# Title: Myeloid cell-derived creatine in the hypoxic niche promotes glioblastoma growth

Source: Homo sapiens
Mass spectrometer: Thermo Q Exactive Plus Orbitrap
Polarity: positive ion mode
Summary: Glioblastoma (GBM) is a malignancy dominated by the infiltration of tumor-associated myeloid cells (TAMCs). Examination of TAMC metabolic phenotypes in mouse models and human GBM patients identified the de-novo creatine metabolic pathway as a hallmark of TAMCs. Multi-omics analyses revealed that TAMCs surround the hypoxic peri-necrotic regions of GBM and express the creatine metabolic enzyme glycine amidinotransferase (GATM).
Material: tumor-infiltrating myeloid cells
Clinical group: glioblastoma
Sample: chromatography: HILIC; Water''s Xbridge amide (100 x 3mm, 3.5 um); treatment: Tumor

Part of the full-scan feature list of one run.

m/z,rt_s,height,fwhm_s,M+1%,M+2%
305.8067,427,2.4e4,16,-,-
321.7808,427,2.3e4,20,-,-
414.6423,427,2.1e4,16,-,-
139.9454,427,2.1e4,20,-,-
224.7929,427,2.1e4,16,-,-
260.7609,427,1.9e4,14,-,-
298.9952,427,1.7e4,18,-,-
118.1104,427,1.6e4,10,-,-
252.1837,428,1.4e5,12,-,-
121.9743,428,9.3e4,31,-,-
77.0709,428,6.5e4,32,-,-
246.7841,428,6.4e4,22,-,-
123.0916,428,4.1e4,197,-,-
254.1807,428,3.8e4,14,-,-
248.7814,428,2.5e4,41,-,-
183.0243,428,2.2e4,18,-,-
163.0008,428,1.9e4,24,-,-
197.9564,428,1.5e4,20,-,-
170.8542,430,9.2e4,27,-,-
230.8100,430,6.7e4,22,-,-
214.8360,430,4.6e4,43,-,-
154.8803,430,4.5e4,29,-,-
186.8281,430,4.2e4,53,-,-
288.7686,430,2.9e4,14,-,-
232.8073,430,2.5e4,37,-,-
342.7065,430,2.5e4,16,-,-
207.0811,430,2.3e4,14,-,-
112.0756,430,2.2e4,64,-,-
284.9722,430,2.2e4,16,-,-
200.0426,430,2.1e4,18,-,-
300.9463,430,2.0e4,16,-,-
306.7399,430,1.7e4,16,-,-
186.9953,432,8.4e4,22,-,-
170.1287,432,8.1e4,26,-,-
188.8254,432,4.3e4,27,-,-
319.1362,432,3.4e4,8,-,-
304.7423,432,3.0e4,27,-,-
320.7165,432,3.0e4,22,-,-
322.7133,432,2.1e4,19,-,-
190.1437,432,2.0e4,12,-,-
202.9692,434,1.5e5,24,-,-
161.9927,434,6.9e4,26,-,-
244.7869,434,5.7e4,27,-,-
122.9642,434,4.6e4,16,-,-
212.8390,434,4.5e4,39,-,-
156.8774,434,3.5e4,31,-,-
116.8908,434,3.3e4,31,-,-
362.7008,434,2.6e4,18,-,-
262.7581,434,2.1e4,20,-,-
246.8404,434,2.0e4,22,-,-
364.6980,434,1.9e4,20,-,-
138.9064,434,1.8e4,37,-,-
324.1582,434,1.3e4,10,-,-
146.0188,436,2.3e5,28,-,-
218.9432,436,1.4e5,22,-,-
100.0756,436,8.2e4,37,-,-
143.0815,436,3.0e4,71,-,-
186.1124,436,3.0e4,69,-,-
256.9582,436,2.7e4,22,-,-
216.8332,436,2.5e4,31,-,-
378.6748,436,2.1e4,21,-,-
170.0811,436,2.0e4,41,-,-
199.9575,436,1.8e4,24,-,-
204.9674,436,1.8e4,10,-,-
452.6082,436,1.7e4,12,-,-
420.6595,436,1.3e4,16,-,-
83.0334,436,1.2e4,12,-,-
228.8129,438,7.1e4,24,-,-
262.9817,438,4.8e4,26,-,-
445.2328,438,4.7e4,26,-,-
205.0972,438,3.2e4,12,-,-
414.2147,438,3.1e4,22,-,-
220.9412,438,2.8e4,16,-,-
111.0916,438,2.6e4,102,-,-
405.2096,438,2.5e4,72,-,-
271.8930,438,2.5e4,57,-,-
137.9436,438,2.3e4,24,-,-
185.1284,438,2.3e4,12,-,-
318.7190,438,2.0e4,12,-,-
133.0317,438,1.8e4,14,-,-
208.0749,440,7.2e4,100,-,-
234.9171,440,4.5e4,14,-,-
215.9316,440,3.6e4,63,-,-
117.1022,440,3.4e4,98,-,-
228.2321,440,3.0e4,43,-,-
172.1332,440,2.9e4,35,-,-
284.1703,440,2.1e4,78,-,-
379.9931,440,1.8e4,12,-,-
149.0709,440,1.5e4,14,-,-
199.1804,442,1.4e5,22,-,-
337.1425,442,2.9e4,59,-,-
254.1598,442,2.0e4,33,-,-
184.0620,442,1.9e4,10,-,-
273.8900,442,1.6e4,27,-,-
146.1622,444,6.1e4,18,-,-
246.1813,444,2.7e4,10,-,-
80.0324,444,2.2e4,16,-,-
367.0935,444,1.6e4,10,-,-
283.1747,444,1.5e4,29,-,-
60.0640,446,8.9e4,112,-,-
106.0517,446,2.0e4,31,-,-
180.1018,446,1.9e4,20,-,-
148.0967,448,1.3e5,114,-,-
283.1399,448,4.4e4,6,-,-
89.0698,448,3.0e4,41,-,-
247.2403,448,2.5e4,20,-,-
87.0553,448,2.4e4,84,-,-
139.0501,448,2.0e4,12,-,-
208.0250,448,1.6e4,14,-,-
102.0549,450,1.5e5,248,-,-
127.1229,450,2.8e4,76,-,-
202.0559,450,2.4e4,59,-,-
488.3577,450,2.2e4,24,-,-
139.1229,450,2.0e4,10,-,-
230.1862,450,1.8e4,43,-,-
180.1089,450,1.8e4,10,-,-
173.1284,452,1.1e5,209,-,-
77.0709,452,5.6e4,16,-,-
259.0601,452,4.2e4,66,-,-
166.0974,452,3.3e4,72,-,-
222.0491,452,2.1e4,12,-,-
115.0502,452,1.8e4,16,-,-
230.1749,452,1.6e4,12,-,-
184.0453,454,2.1e5,63,13,15
166.0512,454,1.9e5,29,-,-
196.9522,454,1.8e5,30,-,-
183.0614,454,1.6e5,65,16,-
185.0212,454,1.0e5,102,-,-
263.0316,454,1.0e5,33,-,-
218.0335,454,1.0e5,61,-,-
132.0655,454,8.3e4,205,-,-
287.2440,454,8.2e4,132,-,-
139.0178,454,7.9e4,35,-,-
112.1120,454,6.5e4,94,-,-
142.0862,454,5.7e4,104,-,-
197.9605,454,5.6e4,45,-,-
84.0807,454,4.9e4,234,-,-
158.9960,454,4.7e4,43,-,-
167.0814,454,4.5e4,22,-,-
124.0240,454,4.5e4,27,-,-
180.0443,454,4.1e4,41,-,-
184.1807,454,3.9e4,76,-,-
155.0815,454,3.6e4,53,-,-
220.9412,454,3.5e4,29,-,-
170.1174,454,3.5e4,33,-,-
210.1334,454,3.5e4,100,-,-
204.0157,454,3.4e4,29,-,-
178.9248,454,3.3e4,87,-,-
146.1175,454,3.2e4,76,-,-
130.1420,454,3.0e4,55,-,-
194.8987,454,2.9e4,116,-,-
164.0917,454,2.8e4,63,-,-
240.1442,454,2.4e4,39,-,-
156.0767,454,2.2e4,45,-,-
302.9163,454,2.2e4,100,-,-
302.2436,454,2.0e4,158,-,-
174.8959,454,2.0e4,27,-,-
160.1161,454,2.0e4,82,-,-
234.8912,454,1.8e4,18,-,-
168.8621,454,1.7e4,33,-,-
138.0661,454,1.6e4,39,-,-
227.1389,454,1.6e4,16,-,-
279.0050,454,1.4e4,14,-,-
61.0286,456,7.6e4,148,-,-
83.0579,456,7.0e4,59,-,-
254.9110,456,4.6e4,77,-,-
270.8848,456,3.7e4,30,-,-
223.0524,456,2.8e4,86,-,-
280.9513,456,2.3e4,16,-,-
109.0760,458,3.8e4,59,-,-
240.9994,458,2.5e4,69,-,-
108.0807,458,2.1e4,10,-,-
354.9408,458,2.0e4,20,-,-
118.1225,458,1.8e4,20,-,-
132.0849,458,1.7e4,29,-,-
118.0748,458,1.6e4,14,-,-
278.9558,460,1.8e5,73,-,-
339.0173,460,8.0e4,30,-,-
122.9643,460,6.7e4,79,-,-
113.0709,460,5.4e4,124,-,-
239.9769,460,3.9e4,33,-,-
340.9965,460,2.5e4,33,-,-
436.9436,460,2.4e4,26,-,-
242.0466,460,2.1e4,24,-,-
207.0281,460,1.8e4,14,-,-
272.8825,460,1.7e4,32,-,-
151.1229,460,1.6e4,43,-,-
106.0456,462,1.1e5,170,-,-
323.0396,462,3.9e4,30,-,-
246.8403,462,2.4e4,14,-,-
133.0761,462,2.1e4,32,-,-
77.0709,464,6.7e4,41,-,-
304.0077,464,4.4e4,28,-,-
256.9081,464,2.1e4,41,-,-
338.9663,464,1.9e4,28,-,-
305.1857,466,1.9e5,10,-,-
161.9927,466,8.7e4,79,-,-
262.9816,466,6.3e4,61,-,-
445.2329,466,5.8e4,16,-,-
226.0727,466,5.2e4,32,-,-
297.9909,466,4.9e4,24,-,-
117.0658,466,4.5e4,257,-,-
360.9573,466,4.3e4,67,-,-
379.9931,466,3.8e4,33,-,-
282.0259,466,3.7e4,33,-,-
284.9722,466,2.5e4,33,-,-
207.0812,466,2.3e4,14,-,-
106.0393,466,2.3e4,39,-,-
196.9613,466,1.9e4,22,-,-
117.1106,466,1.8e4,20,-,-
294.8458,466,1.7e4,24,-,-
218.9431,468,2.4e5,75,-,-
223.0582,468,1.7e5,66,-,-
240.0654,468,1.1e5,98,-,-
131.1179,468,1.1e5,67,-,-
186.9953,468,9.6e4,33,-,-
180.9782,468,7.1e4,45,-,-
319.9817,468,5.4e4,28,-,-
256.9735,468,4.4e4,30,-,-
138.0913,468,4.0e4,92,-,-
247.0038,468,3.9e4,57,-,-
152.0817,468,3.7e4,14,-,-
236.9447,468,3.5e4,87,-,-
174.1124,468,3.3e4,45,-,-
318.9474,468,3.3e4,30,-,-
160.0967,468,3.3e4,47,-,-
300.9461,468,3.0e4,32,-,-
126.0661,468,2.7e4,147,-,-
264.9757,468,2.7e4,57,-,-
159.0916,468,2.4e4,63,-,-
189.1232,468,2.3e4,24,-,-
162.9507,468,2.2e4,12,-,-
297.2017,468,2.0e4,16,-,-
200.0424,468,1.9e4,21,-,-
212.8437,468,1.4e4,14,-,-
174.1603,468,1.4e4,18,-,-
202.9692,470,2.3e5,31,-,-
150.0582,470,1.9e5,126,-,-
260.0441,470,1.3e5,60,-,-
206.0273,470,1.1e5,33,-,-
218.1385,470,9.2e4,8,-,-
139.0501,470,8.0e4,10,-,-
234.9171,470,6.7e4,28,-,-
262.9778,470,6.7e4,71,-,-
192.1594,470,5.8e4,140,-,-
134.1175,470,5.7e4,14,-,-
169.0970,470,5.0e4,28,-,-
179.9943,470,4.8e4,33,-,-
183.1128,470,4.5e4,49,-,-
170.0923,470,4.2e4,53,-,-
89.0709,470,4.1e4,93,-,-
376.9314,470,4.0e4,24,-,-
183.0243,470,3.9e4,16,-,-
134.0811,470,3.6e4,67,-,-
334.9214,470,3.2e4,61,-,-
352.8871,470,3.1e4,35,-,-
323.0021,470,3.0e4,28,-,-
232.9135,470,2.7e4,33,-,-
185.0590,470,2.6e4,23,-,-
195.1128,470,2.6e4,102,-,-
167.1179,470,2.5e4,164,-,-
182.0924,470,2.4e4,61,-,-
174.1277,470,2.4e4,80,-,-
80.9867,470,2.1e4,29,-,-
243.0826,470,2.0e4,19,-,-
194.1288,470,1.9e4,43,-,-
197.1284,470,1.9e4,47,-,-
170.0811,470,1.9e4,16,-,-
240.1440,470,1.8e4,53,-,-
234.8911,470,1.8e4,14,-,-
176.0918,470,1.8e4,59,-,-
358.0119,470,1.8e4,28,-,-
221.0209,470,1.6e4,26,-,-
180.1017,470,1.5e4,10,-,-
219.0175,470,1.4e4,12,-,-
328.8431,470,1.3e4,16,-,-
146.0188,472,2.5e5,91,-,-
294.9291,472,1.2e5,35,-,-
224.0879,472,8.1e4,66,-,-
227.0695,472,7.0e4,45,-,-
201.0262,472,6.8e4,100,-,-
83.0635,472,5.7e4,20,-,-
97.0760,472,5.0e4,199,-,-
172.1192,472,3.9e4,55,-,-
238.9819,472,3.5e4,35,-,-
146.1591,472,3.3e4,43,-,-
123.9407,472,2.8e4,83,-,-
156.1019,472,2.7e4,68,-,-
338.9761,474,5.9e4,30,-,-
98.9748,474,4.4e4,35,-,-
216.1706,474,4.0e4,23,-,-
122.0712,474,2.7e4,31,-,-
344.9822,474,2.5e4,31,-,-
196.1259,474,1.7e4,23,-,-
238.9371,474,1.4e4,22,-,-
158.1175,475,6.9e4,35,-,-
296.9269,475,3.1e4,28,-,-
336.9130,475,2.8e4,57,-,-
179.0637,475,2.8e4,72,-,-
187.1076,475,2.6e4,24,-,-
153.0657,475,2.2e4,79,-,-
151.0615,475,2.2e4,124,-,-
387.1799,475,2.2e4,51,-,-
148.1718,475,2.1e4,49,-,-
215.2562,475,1.9e4,71,-,-
243.0538,475,1.7e4,62,-,-
210.8467,479,2.8e4,107,-,-
207.1127,479,2.1e4,15,-,-
139.1229,479,1.9e4,18,-,-
230.1398,481,2.9e4,21,-,-
245.1148,481,2.5e4,47,-,-
162.0760,481,2.4e4,14,-,-
96.0443,481,2.4e4,43,-,-
444.3314,481,2.2e4,47,-,-
308.0909,481,2.1e4,19,-,-
248.7814,481,2.0e4,14,-,-
247.2099,481,2.0e4,14,-,-
185.1284,481,1.8e4,29,-,-
294.7897,481,1.8e4,16,-,-
170.1287,483,1.3e5,14,-,-
262.2013,483,8.6e4,14,-,-
100.0756,483,8.5e4,166,-,-
129.1022,483,7.1e4,80,-,-
73.0760,483,6.3e4,12,-,-
255.2431,483,5.9e4,10,-,-
89.1073,483,4.6e4,65,-,-
130.0974,483,3.9e4,12,-,-
119.0833,483,2.1e4,12,-,-
337.1422,483,1.8e4,14,-,-
194.8728,483,1.8e4,14,-,-
177.0883,483,1.6e4,10,-,-
86.0236,483,1.3e4,12,-,-
156.0420,485,1.9e5,10,-,-
86.0964,485,1.8e5,399,8,-
125.0709,485,1.2e5,308,-,-
140.0682,485,1.2e5,8,-,-
113.1073,485,1.2e5,23,-,-
346.3312,485,9.0e4,14,-,-
144.1019,485,8.4e4,14,-,-
237.2325,485,6.0e4,8,-,-
217.1046,485,5.0e4,41,-,-
166.1073,485,4.9e4,10,-,-
308.7906,485,3.0e4,12,-,-
98.0712,485,2.8e4,82,-,-
138.0549,485,2.5e4,85,-,-
178.1226,485,2.5e4,25,-,-
146.0269,485,2.0e4,51,-,-
190.1072,485,2.0e4,103,-,-
134.0711,485,1.7e4,12,-,-
232.8071,485,1.5e4,23,-,-
215.1575,485,1.3e4,12,-,-
147.9980,487,2.8e4,116,-,-
132.0849,487,2.6e4,35,-,-
124.0757,487,2.6e4,59,-,-
136.9143,487,2.5e4,152,-,-
170.0811,487,2.2e4,12,-,-
177.1364,487,2.2e4,10,-,-
85.0760,487,2.0e4,19,-,-
140.0706,487,1.9e4,113,-,-
156.1132,487,1.9e4,79,-,-
328.8433,487,1.7e4,12,-,-
115.0947,487,1.3e4,15,-,-
200.1756,489,2.5e5,10,-,-
104.1065,489,8.7e4,15,-,-
352.8873,489,2.8e4,44,-,-
254.1598,491,2.3e4,93,-,-
75.0917,491,2.2e4,45,-,-
189.1232,491,1.8e4,14,-,-
395.9675,491,1.6e4,34,-,-
60.0640,493,8.7e4,28,-,-
60.0574,493,3.0e4,16,-,-
81.0422,493,3.0e4,19,-,-
323.0023,493,2.2e4,36,-,-
230.9165,493,2.0e4,30,-,-
221.0209,493,1.8e4,28,-,-
252.9187,495,3.4e4,37,-,-
158.0123,495,2.7e4,91,-,-
124.0393,495,1.7e4,37,-,-
167.0549,495,1.2e4,20,-,-
354.9409,497,2.5e4,30,-,-
156.1018,497,2.4e4,26,-,-
181.0196,497,2.1e4,20,-,-
242.0466,497,2.0e4,30,-,-
195.9682,499,5.9e4,43,-,-
215.2229,499,5.3e4,34,-,-
182.0812,499,5.2e4,12,-,-
258.1700,499,5.1e4,10,-,-
69.0448,499,4.0e4,135,-,-
323.0398,499,2.9e4,26,-,-
136.0757,499,2.7e4,89,-,-
184.0619,499,1.9e4,18,-,-
296.9271,499,1.9e4,36,-,-
265.2123,499,1.8e4,16,-,-
264.0353,499,1.2e4,14,-,-
166.0513,501,8.8e4,42,-,-
147.1622,501,5.0e4,108,-,-
153.1021,501,3.5e4,114,-,-
174.1125,501,3.1e4,48,-,-
160.1807,501,2.9e4,94,-,-
186.0430,501,2.5e4,30,-,-
